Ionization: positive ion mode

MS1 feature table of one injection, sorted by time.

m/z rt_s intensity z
163.944 29 6.1e0 -
155.008 30 3.2e1 -
102.096 30 2.5e1 -
201.012 30 1.3e1 -
146.935 30 8.1e0 -
118.947 31 1.4e1 -
114.981 31 7.1e0 -
139.972 31 2.2e1 -
101.972 32 1.0e1 -
159.974 32 9.6e0 -
184.993 32 9.2e0 -
145.934 32 1.9e1 -
145.965 33 1.6e1 -
155.004 33 3.1e1 -
177.995 33 6.1e0 -
130.972 34 2.9e1 -
140.963 36 6.2e0 -
115.962 36 6.1e0 -
143.964 36 2.9e1 -
102.095 36 1.8e1 -
184.998 38 9.1e0 -
160.985 38 7.1e0 -
115.966 38 6.1e0 -
118.950 39 1.3e1 -
143.962 40 2.2e1 -
146.171 41 4.3e1 -
445.834 42 3.8e1 -
754.865 42 3.4e1 -
153.038 42 3.2e1 -
614.875 43 5.0e1 1
555.872 43 4.9e1 -
452.907 43 4.8e1 -
110.268 43 4.5e1 -
701.792 43 4.2e1 -
497.915 43 3.9e1 -
454.883 43 3.6e1 -
152.043 43 2.9e1 -
583.890 43 2.9e1 -
568.859 43 2.6e1 -
272.950 43 2.4e1 -
156.018 43 1.8e1 -
985.788 43 1.1e1 -
263.939 43 4.7e1 -
557.857 43 4.5e1 -
171.070 43 4.2e1 -
443.888 43 4.1e1 -
481.858 43 3.8e1 -
584.894 43 3.8e1 -
271.959 43 3.3e1 -
529.865 43 3.3e1 -
151.955 43 2.0e1 -
567.861 43 1.7e1 -
336.926 43 1.4e1 -
528.881 44 4.1e1 -
105.006 44 3.2e1 -
149.957 44 3.0e1 -
124.049 44 1.6e1 -
422.900 44 1.3e1 -
300.910 44 4.7e1 -
265.937 44 3.2e1 -
682.846 44 2.2e1 -
266.932 45 1.2e1 -
1146.397 48 4.7e1 -
483.956 52 1.1e1 -
118.090 52 3.7e1 -
157.052 55 4.8e1 -
111.047 55 4.7e1 -
204.091 55 2.3e1 -
115.042 56 3.4e1 -
677.181 56 4.4e1 -
133.062 56 2.5e1 -
1409.421 57 4.2e1 -
542.152 57 1.8e1 -
294.005 57 1.3e1 -
1067.306 57 4.9e1 -
558.094 57 4.9e1 -
174.078 57 3.8e1 -
414.055 57 3.4e1 -
381.642 57 2.5e1 -
305.144 57 2.3e1 -
673.171 57 2.2e1 -
133.068 57 1.9e1 -
744.117 57 1.9e1 -
708.227 58 3.4e1 -
556.144 58 2.0e1 -
332.140 58 4.0e1 -
264.025 58 3.9e1 -
1140.237 58 3.2e1 -
185.010 58 2.7e1 -
777.122 59 4.9e1 -
175.124 59 2.8e1 -
1581.290 59 2.8e1 -
897.087 59 2.5e1 -
1241.188 59 2.4e1 -
839.131 59 1.8e1 -
895.169 59 1.3e1 -
613.159 60 4.9e1 -
229.159 60 3.2e1 -
805.178 60 3.0e1 -
519.006 60 3.0e1 -
499.120 60 2.8e1 -
525.167 60 2.5e1 -
1219.174 60 1.3e1 -
385.085 61 1.8e1 -
189.037 61 1.8e1 -
163.062 61 1.4e1 -
836.123 61 3.4e1 -
495.029 61 3.2e1 -
397.049 61 2.6e1 -
381.916 61 2.0e1 -
261.052 62 3.4e1 -
531.067 62 2.7e1 -
448.181 62 2.6e1 -
494.027 62 1.8e1 -
577.112 62 1.3e1 -
184.082 62 1.0e1 -
265.025 63 3.0e1 -
531.057 63 2.9e1 -
861.149 63 2.3e1 -
486.038 63 2.3e1 -
143.035 63 1.6e1 -
205.957 63 1.3e1 -
105.114 63 9.3e0 -
123.055 63 8.2e0 -
382.643 64 1.1e1 -
141.959 64 2.5e1 -
306.004 64 2.4e1 -
433.021 64 2.0e1 -
189.045 64 1.8e1 -
304.151 64 1.6e1 -
230.997 65 2.2e1 -
157.017 65 2.2e1 -
494.021 65 2.0e1 -
499.119 65 1.9e1 -
623.066 65 1.5e1 -
435.017 65 1.2e1 -
115.039 66 1.3e1 -
325.125 66 1.7e1 -
129.023 66 9.1e0 -
531.074 67 2.2e1 -
490.185 67 1.7e1 -
113.965 67 1.4e1 -
210.951 67 1.6e1 -
281.063 67 8.3e0 -
131.038 67 8.1e0 -
159.950 67 7.1e0 -
205.958 68 2.4e1 -
127.039 68 2.4e1 -
334.976 68 1.1e1 -
230.993 68 1.7e1 -
102.057 68 1.7e1 -
141.025 68 1.1e1 -
101.025 68 8.1e0 -
210.933 68 8.1e0 -
613.156 70 2.0e1 -
161.044 70 7.6e0 -
545.133 70 7.1e0 -
134.047 70 2.3e1 -
129.019 70 1.2e1 -
233.993 71 1.1e1 -
102.052 71 1.0e1 -
113.969 72 2.2e1 -
276.128 72 4.2e1 -
143.042 72 1.5e1 -
105.111 72 8.3e0 -
128.953 73 2.0e1 -
102.097 73 1.4e1 -
265.023 74 1.9e1 -
143.960 74 1.4e1 -
602.077 74 9.1e0 -
155.008 75 1.9e1 -
102.093 75 1.4e1 -
514.128 76 2.4e1 -
489.207 76 6.1e0 -
152.063 77 3.6e1 -
128.037 77 1.0e1 -
158.965 78 1.5e1 -
138.055 78 1.2e1 -
102.057 78 1.0e1 -
405.992 78 6.1e0 -
119.095 78 1.2e1 -
130.089 79 3.2e1 -
143.956 79 1.2e1 -
127.043 79 2.3e1 -
147.084 79 2.1e1 -
133.055 79 1.8e1 -
124.042 80 3.1e1 -
189.047 81 2.0e1 -
130.972 81 1.0e1 -
544.086 82 1.2e1 -
185.964 82 1.0e1 -
277.976 82 7.1e0 -
127.041 83 2.5e1 -
128.953 83 1.5e1 -
141.966 83 4.3e1 -
365.112 83 2.2e1 -
155.005 84 1.5e1 -
128.038 84 8.6e0 -
115.041 84 1.3e1 -
246.985 85 2.1e1 -
